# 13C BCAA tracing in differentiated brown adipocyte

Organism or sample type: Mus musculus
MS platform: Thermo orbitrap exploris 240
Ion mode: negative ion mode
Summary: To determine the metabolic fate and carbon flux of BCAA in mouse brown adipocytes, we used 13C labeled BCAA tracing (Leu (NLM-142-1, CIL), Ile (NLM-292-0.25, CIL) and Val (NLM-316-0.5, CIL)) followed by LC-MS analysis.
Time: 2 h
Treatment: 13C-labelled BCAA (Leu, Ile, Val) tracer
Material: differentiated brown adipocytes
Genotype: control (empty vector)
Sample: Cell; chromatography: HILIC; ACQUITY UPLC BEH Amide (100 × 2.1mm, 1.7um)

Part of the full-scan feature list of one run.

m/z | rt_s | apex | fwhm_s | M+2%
218.0670 | 413 | 1.2e5 | 3 | -
197.0333 | 413 | 7.2e4 | 3 | -
216.0238 | 413 | 6.9e4 | 6 | -
182.9968 | 413 | 3.0e5 | 3 | -
117.0194 | 414 | 7.9e5 | 3 | -
145.0507 | 414 | 2.4e5 | 4 | -
205.0094 | 414 | 1.5e5 | 4 | -
119.0260 | 414 | 9.9e4 | 3 | -
245.0020 | 414 | 9.0e4 | 4 | -
142.0122 | 414 | 7.3e4 | 4 | -
287.0127 | 414 | 7.2e4 | 4 | -
295.0429 | 415 | 3.4e5 | 5 | 10
214.0486 | 415 | 2.0e5 | 3 | -
146.9935 | 415 | 1.4e5 | 4 | -
139.0377 | 415 | 1.2e5 | 5 | -
443.1405 | 415 | 1.1e5 | 4 | -
317.0248 | 415 | 9.9e4 | 4 | -
506.1364 | 415 | 9.0e4 | 6 | -
243.0624 | 416 | 8.8e4 | 3 | -
186.0384 | 417 | 2.1e5 | 9 | -
120.0294 | 418 | 1.7e5 | 6 | -
131.0350 | 418 | 2.7e5 | 4 | -
324.0510 | 419 | 1.2e5 | 3 | -
336.0333 | 419 | 7.0e4 | 3 | -
242.0800 | 420 | 5.6e5 | 3 | -
188.0564 | 420 | 3.5e5 | 3 | -
253.0095 | 420 | 3.3e5 | 3 | -
398.1192 | 420 | 2.9e5 | 3 | -
480.1228 | 420 | 1.2e5 | 3 | -
400.0987 | 420 | 1.1e5 | 3 | -
420.1015 | 420 | 9.6e4 | 3 | -
338.0989 | 420 | 9.2e4 | 3 | -
302.1012 | 420 | 8.7e4 | 3 | -
317.0022 | 420 | 8.6e4 | 3 | -
171.0064 | 420 | 8.5e4 | 3 | -
404.1043 | 420 | 7.6e4 | 11 | -
193.0354 | 421 | 7.4e5 | 8 | -
330.0768 | 421 | 4.1e5 | 3 | -
196.9943 | 421 | 1.4e5 | 13 | -
270.0654 | 421 | 7.3e4 | 3 | -
